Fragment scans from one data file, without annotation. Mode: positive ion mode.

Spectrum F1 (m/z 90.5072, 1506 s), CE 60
```
[56.9649, 3%]
[57.9350, 100%]
[74.9377, 4%]
```

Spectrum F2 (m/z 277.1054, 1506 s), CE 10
```
[253.8628, 1%]
[271.8734, 1%]
[277.1058, 100%]
```

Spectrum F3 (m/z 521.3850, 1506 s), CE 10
```
[173.0785, 14%]
[406.2487, 14%]
[414.7618, 100%]
[415.2638, 32%]
[521.3840, 55%]
```

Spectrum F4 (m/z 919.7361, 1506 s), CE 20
```
[59.0590, 3%]
[89.0583, 4%]
[114.0648, 3%]
[133.0847, 3%]
[184.0721, 2%]
[277.2152, 5%]
[278.2184, 4%]
[311.2934, 7%]
[317.2077, 74%]
[318.2111, 6%]
[337.1665, 4%]
[341.3043, 3%]
[343.2232, 4%]
[637.4791, 10%]
[919.7353, 100%]
```

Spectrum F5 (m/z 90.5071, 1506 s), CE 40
```
[56.9648, 3%]
[57.9349, 100%]
[65.0386, 5%]
[74.9377, 10%]
[84.9457, 3%]
```

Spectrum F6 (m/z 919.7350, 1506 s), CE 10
```
[59.0591, 2%]
[919.7353, 100%]
```

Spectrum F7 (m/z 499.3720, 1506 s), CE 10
```
[226.9514, 7%]
[362.9263, 6%]
[384.2353, 18%]
[384.7370, 5%]
[392.7486, 100%]
[393.2503, 27%]
[499.3712, 37%]
```

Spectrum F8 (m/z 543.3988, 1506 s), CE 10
```
[428.2616, 12%]
[428.7629, 3%]
[436.7748, 100%]
[437.2764, 29%]
[543.3976, 70%]
```

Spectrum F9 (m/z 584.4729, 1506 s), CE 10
```
[371.2261, 21%]
[372.2293, 1%]
[441.3199, 4%]
[567.4500, 5%]
[568.4547, 1%]
[584.4734, 100%]
```

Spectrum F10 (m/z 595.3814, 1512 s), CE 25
```
[164.9197, 1%]
[184.0725, 1%]
[595.3813, 100%]
```

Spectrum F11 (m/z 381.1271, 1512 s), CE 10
```
[117.9312, 3%]
[140.1597, 4%]
[173.0786, 100%]
[228.9983, 15%]
[230.9939, 6%]
[231.0371, 15%]
[244.9723, 9%]
[296.8682, 3%]
[312.8350, 4%]
[356.0926, 3%]
```

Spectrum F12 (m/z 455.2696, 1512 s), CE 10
```
[62.8975, 3%]
[88.0986, 4%]
[142.8595, 2%]
[153.8240, 3%]
[186.0869, 4%]
[230.8445, 3%]
[279.9731, 4%]
[305.0441, 4%]
[306.8949, 19%]
[307.8943, 9%]
[375.1495, 4%]
[413.7617, 4%]
[414.7606, 4%]
[448.4430, 4%]
[455.2693, 100%]
```

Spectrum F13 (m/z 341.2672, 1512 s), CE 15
```
[64.0417, 1%]
[79.0280, 2%]
[79.9725, 2%]
[80.9479, 3%]
[105.9945, 2%]
[144.0261, 1%]
[152.9474, 4%]
[163.0796, 2%]
[188.8061, 2%]
[281.1914, 1%]
[294.8369, 3%]
[299.9456, 3%]
[300.8779, 6%]
[300.9420, 2%]
[312.8472, 2%]
[318.1217, 2%]
[323.2776, 2%]
[341.2670, 100%]
```

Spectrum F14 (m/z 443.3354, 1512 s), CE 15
```
[80.9481, 3%]
[90.9768, 3%]
[107.9729, 3%]
[117.0851, 3%]
[148.8887, 2%]
[158.9644, 2%]
[218.1733, 2%]
[224.2642, 3%]
[226.9516, 8%]
[238.9079, 3%]
[243.9487, 3%]
[273.3367, 3%]
[306.8951, 8%]
[330.1930, 3%]
[331.2653, 2%]
[341.2059, 3%]
[352.8211, 3%]
[443.3353, 100%]
```

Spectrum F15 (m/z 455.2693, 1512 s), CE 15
```
[80.9478, 4%]
[104.9853, 3%]
[133.0232, 3%]
[142.0032, 3%]
[238.9075, 5%]
[297.1376, 7%]
[306.8953, 9%]
[307.8929, 4%]
[315.1483, 23%]
[333.1592, 7%]
[343.1419, 4%]
[411.1220, 4%]
[414.2261, 3%]
[414.7606, 5%]
[455.2688, 100%]
```

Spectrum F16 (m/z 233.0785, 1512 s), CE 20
```
[96.9216, 8%]
[108.9069, 3%]
[145.0159, 3%]
[163.0275, 7%]
[178.2141, 7%]
[179.8902, 5%]
[185.0359, 4%]
[193.9704, 4%]
[207.0541, 6%]
[215.0889, 7%]
[217.9874, 4%]
[231.0186, 5%]
[233.0788, 100%]
```

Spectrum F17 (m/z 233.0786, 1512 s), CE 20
```
[56.9220, 3%]
[66.0510, 5%]
[70.9949, 3%]
[96.9215, 5%]
[100.1124, 6%]
[140.8654, 5%]
[144.8555, 5%]
[158.9504, 5%]
[163.0277, 11%]
[170.1138, 5%]
[194.9110, 4%]
[207.0540, 6%]
[209.9783, 6%]
[215.0891, 8%]
[215.2168, 3%]
[233.0789, 100%]
```

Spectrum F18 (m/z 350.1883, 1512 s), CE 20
```
[350.1874, 100%]
```

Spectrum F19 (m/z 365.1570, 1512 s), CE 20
```
[75.9792, 1%]
[75.9969, 1%]
[80.9478, 3%]
[122.9759, 2%]
[214.0752, 1%]
[219.9291, 2%]
[271.1979, 2%]
[292.9449, 2%]
[313.2046, 2%]
[326.2225, 2%]
[365.1574, 100%]
```

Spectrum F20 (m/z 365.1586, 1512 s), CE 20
```
[54.0073, 1%]
[56.9741, 1%]
[65.0472, 1%]
[93.9530, 1%]
[99.9850, 1%]
[106.0683, 1%]
[150.0090, 1%]
[178.2146, 2%]
[184.8895, 1%]
[190.1312, 1%]
[221.0009, 1%]
[240.9317, 1%]
[287.1765, 1%]
[351.0362, 1%]
[363.0373, 1%]
[365.1572, 100%]
```

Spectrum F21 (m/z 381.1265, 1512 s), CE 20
```
[70.0189, 3%]
[80.9479, 5%]
[90.9768, 4%]
[152.1826, 3%]
[173.0786, 100%]
[184.8890, 7%]
[228.9979, 25%]
[230.9937, 10%]
[232.9915, 4%]
[244.8444, 4%]
[244.9723, 8%]
[255.7697, 3%]
[303.0384, 3%]
[378.9806, 3%]
```

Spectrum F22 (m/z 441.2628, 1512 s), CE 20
```
[59.0077, 4%]
[67.9627, 4%]
[74.8883, 4%]
[74.9095, 3%]
[86.9892, 4%]
[125.9228, 4%]
[133.0856, 5%]
[153.1286, 4%]
[190.9503, 4%]
[198.1154, 5%]
[222.0779, 3%]
[225.2293, 4%]
[268.3168, 4%]
[305.7726, 4%]
[385.1488, 6%]
[396.9438, 4%]
[413.2705, 6%]
[441.2629, 100%]
```

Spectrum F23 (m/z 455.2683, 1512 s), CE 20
```
[80.9480, 8%]
[90.9769, 29%]
[227.7518, 6%]
[238.9079, 14%]
[239.9054, 10%]
[251.8967, 6%]
[264.8323, 6%]
[265.8309, 8%]
[297.1379, 29%]
[306.8956, 15%]
[307.8934, 6%]
[315.1485, 100%]
[331.3661, 6%]
[333.1584, 28%]
[338.1647, 14%]
[353.0418, 6%]
[365.1733, 6%]
[455.2690, 69%]
```

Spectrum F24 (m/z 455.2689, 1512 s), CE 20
```
[80.9479, 15%]
[90.9770, 23%]
[145.9481, 5%]
[216.9004, 6%]
[221.8200, 5%]
[228.2774, 6%]
[238.9079, 9%]
[239.9059, 6%]
[246.8130, 6%]
[260.8893, 13%]
[264.8314, 7%]
[297.1378, 35%]
[306.8968, 8%]
[307.8927, 8%]
[315.1485, 100%]
[333.1591, 34%]
[338.1649, 16%]
[455.2691, 78%]
```

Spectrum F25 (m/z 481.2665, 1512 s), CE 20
```
[80.0964, 4%]
[150.9773, 5%]
[201.1747, 5%]
[256.2109, 5%]
[269.8361, 3%]
[288.7570, 4%]
[331.4083, 5%]
[342.8534, 5%]
[346.2292, 5%]
[391.4147, 5%]
[437.7054, 5%]
[456.8426, 4%]
[481.2630, 100%]
```

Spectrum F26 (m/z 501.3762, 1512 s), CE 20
```
[58.0732, 2%]
[158.8770, 2%]
[205.0160, 2%]
[208.0972, 2%]
[319.3033, 2%]
[326.0829, 2%]
[334.3585, 2%]
[501.3763, 100%]
```

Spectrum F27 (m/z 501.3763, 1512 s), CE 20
```
[80.9479, 2%]
[94.1312, 1%]
[166.0937, 1%]
[169.1297, 2%]
[178.2138, 1%]
[186.9041, 1%]
[200.1208, 1%]
[224.9743, 1%]
[243.7692, 1%]
[367.4400, 1%]
[466.6570, 1%]
[501.3767, 100%]
```

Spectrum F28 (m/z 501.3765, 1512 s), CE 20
```
[67.9921, 1%]
[69.9874, 1%]
[72.0672, 2%]
[80.0638, 1%]
[96.0645, 2%]
[124.1583, 2%]
[188.9457, 2%]
[321.1577, 2%]
[331.2266, 1%]
[437.3491, 2%]
[447.2589, 2%]
[464.9370, 2%]
[501.3765, 100%]
```

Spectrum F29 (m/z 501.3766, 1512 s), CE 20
```
[74.8827, 1%]
[77.1014, 2%]
[95.0339, 1%]
[111.0786, 1%]
[114.0465, 1%]
[131.9533, 1%]
[201.9582, 1%]
[214.9802, 1%]
[323.8677, 1%]
[338.2513, 2%]
[341.7645, 1%]
[384.8606, 1%]
[434.9384, 1%]
[449.2818, 1%]
[501.3771, 100%]
```

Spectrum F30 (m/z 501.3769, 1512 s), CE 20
```
[84.9889, 1%]
[90.0485, 1%]
[90.9766, 1%]
[99.9531, 1%]
[207.2087, 1%]
[224.9021, 1%]
[234.8144, 1%]
[287.0708, 1%]
[344.9000, 1%]
[378.9748, 1%]
[438.6501, 1%]
[463.2290, 1%]
[501.3773, 100%]
```

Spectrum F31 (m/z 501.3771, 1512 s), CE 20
```
[51.0460, 2%]
[75.9775, 3%]
[93.0742, 2%]
[112.0134, 2%]
[119.0740, 3%]
[157.0649, 1%]
[160.1307, 1%]
[176.8301, 3%]
[257.7095, 3%]
[284.8104, 3%]
[335.3319, 3%]
[370.7547, 2%]
[390.0202, 2%]
[398.0869, 2%]
[436.3884, 3%]
[444.4542, 2%]
[484.0213, 2%]
[501.3761, 100%]
```

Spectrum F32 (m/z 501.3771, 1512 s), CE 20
```
[71.0062, 1%]
[141.9330, 1%]
[144.1518, 1%]
[178.2287, 5%]
[261.2621, 2%]
[324.2303, 1%]
[334.0634, 1%]
[337.9201, 2%]
[372.6977, 1%]
[402.0458, 2%]
[476.0988, 1%]
[501.3773, 100%]
```

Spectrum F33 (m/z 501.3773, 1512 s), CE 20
```
[68.0274, 1%]
[68.9789, 1%]
[74.9280, 2%]
[108.1485, 2%]
[223.1598, 1%]
[245.8253, 2%]
[292.0791, 2%]
[294.1698, 2%]
[337.3156, 1%]
[343.1965, 2%]
[378.6965, 1%]
[386.2856, 2%]
[463.3737, 2%]
[501.3766, 100%]
```

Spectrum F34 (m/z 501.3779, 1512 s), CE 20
```
[52.0298, 2%]
[52.0429, 2%]
[57.9189, 1%]
[84.0603, 1%]
[95.0325, 2%]
[102.8927, 2%]
[123.9560, 2%]
[136.1379, 2%]
[154.8178, 1%]
[222.8126, 2%]
[256.9518, 2%]
[266.0070, 2%]
[295.2477, 2%]
[358.2137, 2%]
[501.3763, 100%]
```

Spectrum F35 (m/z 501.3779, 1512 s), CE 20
```
[82.0545, 1%]
[90.9767, 1%]
[166.1146, 1%]
[187.1552, 1%]
[221.2331, 1%]
[287.0260, 1%]
[345.3891, 1%]
[397.8082, 1%]
[409.9262, 1%]
[470.2094, 1%]
[501.3770, 100%]
```

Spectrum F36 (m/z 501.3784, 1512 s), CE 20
```
[52.0731, 3%]
[105.9424, 3%]
[178.2134, 3%]
[210.2181, 3%]
[300.1799, 3%]
[501.3766, 100%]
```

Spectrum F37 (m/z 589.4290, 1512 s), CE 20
```
[54.9883, 5%]
[113.8991, 2%]
[170.1302, 5%]
[195.8864, 4%]
[228.9636, 3%]
[245.2056, 5%]
[250.2753, 3%]
[263.7128, 5%]
[265.2584, 4%]
[314.7387, 4%]
[322.9908, 5%]
[328.9457, 5%]
[332.0212, 5%]
[457.3632, 5%]
[547.5068, 5%]
[562.7989, 5%]
[589.4299, 100%]
```

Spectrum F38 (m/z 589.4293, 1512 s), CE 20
```
[243.9392, 4%]
[345.7349, 4%]
[371.1080, 4%]
[395.9719, 4%]
[427.7008, 4%]
[558.2405, 4%]
[589.4295, 100%]
```

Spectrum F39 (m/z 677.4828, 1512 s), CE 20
```
[52.9192, 3%]
[56.9946, 3%]
[64.9532, 5%]
[89.0599, 6%]
[103.9038, 6%]
[133.0862, 6%]
[189.1069, 5%]
[198.8771, 6%]
[221.9091, 5%]
[228.8915, 5%]
[268.1483, 5%]
[284.2821, 4%]
[333.3699, 6%]
[459.0471, 5%]
[510.8859, 4%]
[522.2885, 6%]
[677.4827, 100%]
```

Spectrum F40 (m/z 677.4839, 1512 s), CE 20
```
[105.0471, 7%]
[153.0444, 6%]
[183.8438, 4%]
[279.8508, 6%]
[284.1863, 6%]
[309.1985, 6%]
[335.8401, 4%]
[396.9752, 6%]
[426.8634, 7%]
[438.9048, 8%]
[476.2229, 6%]
[553.2811, 6%]
[600.0953, 6%]
[616.3467, 8%]
[625.2418, 7%]
[645.9271, 7%]
[677.4827, 100%]
```

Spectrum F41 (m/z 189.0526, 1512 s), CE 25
```
[71.0635, 4%]
[74.0928, 3%]
[90.0173, 21%]
[103.9621, 19%]
[106.9045, 17%]
[120.9648, 18%]
[121.9729, 100%]
[127.0866, 28%]
[139.9929, 3%]
[143.9808, 15%]
[144.9887, 14%]
[147.9310, 12%]
[147.9518, 6%]
[161.0003, 8%]
[163.0278, 6%]
[165.9625, 14%]
[171.0628, 11%]
[189.0521, 15%]
```

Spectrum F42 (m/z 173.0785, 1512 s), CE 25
```
[173.0785, 100%]
```

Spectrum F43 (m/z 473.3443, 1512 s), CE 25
```
[64.9747, 1%]
[71.0830, 1%]
[85.0988, 1%]
[87.0417, 1%]
[89.0574, 3%]
[121.0627, 1%]
[133.0838, 3%]
[165.0891, 2%]
[177.1103, 1%]
[200.9505, 2%]
[209.1157, 1%]
[315.1790, 4%]
[316.1823, 1%]
[473.3449, 100%]
```

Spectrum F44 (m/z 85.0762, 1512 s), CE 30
```
[56.0496, 2%]
[85.0762, 100%]
```

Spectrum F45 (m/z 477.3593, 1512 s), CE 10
```
[54.0131, 3%]
[173.0782, 6%]
[178.2245, 3%]
[269.9879, 3%]
[290.2014, 3%]
[291.1810, 3%]
[362.2220, 35%]
[362.7241, 10%]
[370.7357, 100%]
[371.2371, 31%]
[460.2842, 8%]
[477.3590, 28%]
```

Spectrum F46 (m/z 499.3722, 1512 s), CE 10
```
[150.1991, 3%]
[173.0785, 3%]
[178.2258, 9%]
[226.9516, 9%]
[362.9260, 6%]
[362.9733, 3%]
[384.2343, 15%]
[384.7359, 6%]
[392.7483, 100%]
[393.2498, 33%]
[499.3710, 34%]
```

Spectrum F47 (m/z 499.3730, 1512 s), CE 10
```
[65.9509, 5%]
[76.0078, 4%]
[160.1042, 4%]
[160.1330, 4%]
[212.1761, 4%]
[217.8471, 4%]
[226.9516, 10%]
[237.1724, 4%]
[290.7508, 4%]
[362.9264, 5%]
[384.2356, 26%]
[384.7376, 8%]
[392.7488, 100%]
[393.2506, 32%]
[407.8358, 4%]
[414.4753, 4%]
[483.1958, 4%]
[499.3711, 27%]
```

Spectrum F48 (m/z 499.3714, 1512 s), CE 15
```
[133.0857, 7%]
[173.0787, 7%]
[177.1124, 8%]
[178.2280, 12%]
[196.2049, 5%]
[199.1255, 7%]
[204.7794, 5%]
[221.1376, 11%]
[226.9513, 19%]
[265.1642, 6%]
[267.7432, 5%]
[340.2090, 6%]
[384.2350, 98%]
[384.7369, 31%]
[392.7480, 100%]
[393.2501, 39%]
[416.1968, 5%]
[499.3713, 8%]
```

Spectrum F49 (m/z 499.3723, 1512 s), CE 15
```
[56.9381, 6%]
[89.0596, 10%]
[133.0856, 12%]
[173.0785, 6%]
[200.2374, 5%]
[221.1388, 7%]
[226.9512, 19%]
[236.7531, 6%]
[294.9871, 7%]
[384.2352, 100%]
[384.7361, 29%]
[392.7483, 95%]
[393.2505, 32%]
[403.2155, 6%]
[407.2178, 5%]
[465.8465, 6%]
[482.3897, 6%]
[499.3709, 12%]
```

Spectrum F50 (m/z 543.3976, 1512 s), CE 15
```
[80.9017, 3%]
[89.0597, 6%]
[90.8883, 3%]
[133.0856, 9%]
[173.0782, 5%]
[177.1120, 4%]
[177.8898, 3%]
[178.2296, 5%]
[221.1387, 8%]
[243.1509, 4%]
[298.9063, 4%]
[375.0709, 3%]
[428.2616, 43%]
[428.7625, 11%]
[436.7745, 100%]
[437.2763, 39%]
[523.9628, 3%]
[543.3973, 9%]
```

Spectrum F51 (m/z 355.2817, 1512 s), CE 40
```
[82.9447, 14%]
[90.9766, 12%]
[148.1849, 6%]
[150.1929, 5%]
[184.8887, 20%]
[198.9868, 6%]
[202.9823, 6%]
[228.9979, 79%]
[242.1206, 6%]
[246.9002, 6%]
[283.8874, 6%]
[290.8910, 7%]
[297.7518, 6%]
[308.8998, 23%]
[309.9010, 7%]
[317.8948, 6%]
[330.6674, 5%]
[355.2815, 100%]
```

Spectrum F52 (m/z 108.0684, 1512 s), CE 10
```
[66.0338, 5%]
[67.0416, 9%]
[80.0497, 28%]
[108.0683, 100%]
```

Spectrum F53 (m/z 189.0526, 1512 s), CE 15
```
[56.9647, 2%]
[81.0617, 2%]
[90.0172, 4%]
[121.9729, 26%]
[130.8705, 2%]
[143.9809, 8%]
[144.9888, 24%]
[147.9311, 14%]
[147.9520, 3%]
[152.0599, 2%]
[161.0007, 3%]
[163.0278, 2%]
[165.9625, 21%]
[171.0626, 3%]
[179.8191, 2%]
[183.9733, 8%]
[184.8938, 2%]
[189.0524, 100%]
```

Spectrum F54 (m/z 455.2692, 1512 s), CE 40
```
[80.9480, 19%]
[82.9450, 9%]
[90.9769, 34%]
[127.8641, 7%]
[185.0127, 36%]
[203.0230, 100%]
[209.9779, 6%]
[221.0334, 15%]
[226.0389, 15%]
[238.9700, 5%]
[251.7789, 4%]
[269.9111, 7%]
[297.1376, 33%]
[300.1469, 6%]
[315.1481, 92%]
[333.1598, 29%]
[338.1652, 12%]
[432.9625, 6%]
```

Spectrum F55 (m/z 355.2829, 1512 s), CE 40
```
[58.0664, 6%]
[65.0242, 6%]
[75.0030, 7%]
[76.9319, 7%]
[80.9478, 13%]
[82.9448, 15%]
[90.9766, 10%]
[100.9105, 6%]
[184.8889, 21%]
[194.1820, 6%]
[202.9815, 8%]
[218.9046, 14%]
[228.9984, 42%]
[241.9207, 13%]
[244.7380, 7%]
[308.9004, 17%]
[355.2820, 100%]
```

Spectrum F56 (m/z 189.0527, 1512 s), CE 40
```
[56.0495, 4%]
[56.9648, 19%]
[61.9279, 10%]
[65.0565, 6%]
[68.9289, 7%]
[84.0683, 10%]
[90.0174, 23%]
[97.9489, 7%]
[102.9545, 8%]
[106.9047, 31%]
[120.9651, 100%]
[121.9730, 28%]
[127.0866, 22%]
[130.9607, 7%]
[134.9229, 7%]
[134.9811, 6%]
[143.9811, 95%]
[144.9886, 14%]
```

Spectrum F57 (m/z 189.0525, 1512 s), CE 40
```
[56.9647, 22%]
[61.9278, 7%]
[62.9357, 6%]
[79.9384, 8%]
[90.0173, 12%]
[92.1118, 5%]
[97.9487, 6%]
[98.0601, 5%]
[102.9543, 21%]
[103.9622, 8%]
[106.9044, 23%]
[118.9671, 6%]
[120.9650, 100%]
[121.9729, 31%]
[127.0866, 12%]
[130.9602, 6%]
[131.9742, 6%]
[143.9808, 15%]
```

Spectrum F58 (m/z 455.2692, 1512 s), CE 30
```
[80.9480, 13%]
[82.9450, 8%]
[90.9769, 35%]
[91.8999, 6%]
[121.9466, 5%]
[185.0120, 12%]
[203.0231, 50%]
[203.1066, 5%]
[226.0399, 7%]
[227.8757, 4%]
[297.1379, 32%]
[314.2831, 5%]
[315.1483, 100%]
[324.3849, 5%]
[333.1590, 33%]
[338.1643, 18%]
[435.3260, 4%]
[455.2677, 4%]
```

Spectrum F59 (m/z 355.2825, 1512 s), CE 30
```
[80.9477, 5%]
[82.9448, 5%]
[87.0280, 2%]
[90.9766, 5%]
[91.0574, 3%]
[143.8582, 2%]
[153.0651, 2%]
[184.8886, 5%]
[228.9982, 35%]
[229.9964, 7%]
[265.8103, 2%]
[285.8547, 2%]
[290.8890, 5%]
[306.0200, 2%]
[308.9001, 20%]
[309.9008, 4%]
[347.7502, 2%]
[355.2817, 100%]
```

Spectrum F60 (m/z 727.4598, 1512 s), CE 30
```
[57.0689, 1%]
[71.0845, 1%]
[81.0688, 1%]
[89.0587, 2%]
[95.0845, 2%]
[109.1001, 2%]
[149.0438, 1%]
[184.0725, 4%]
[264.2679, 2%]
[283.2624, 1%]
[317.2079, 3%]
[357.2029, 3%]
[358.2065, 3%]
[358.2344, 4%]
[359.1823, 2%]
[359.2184, 9%]
[369.3510, 1%]
[727.4599, 100%]
```

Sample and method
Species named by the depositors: Homo sapiens
Data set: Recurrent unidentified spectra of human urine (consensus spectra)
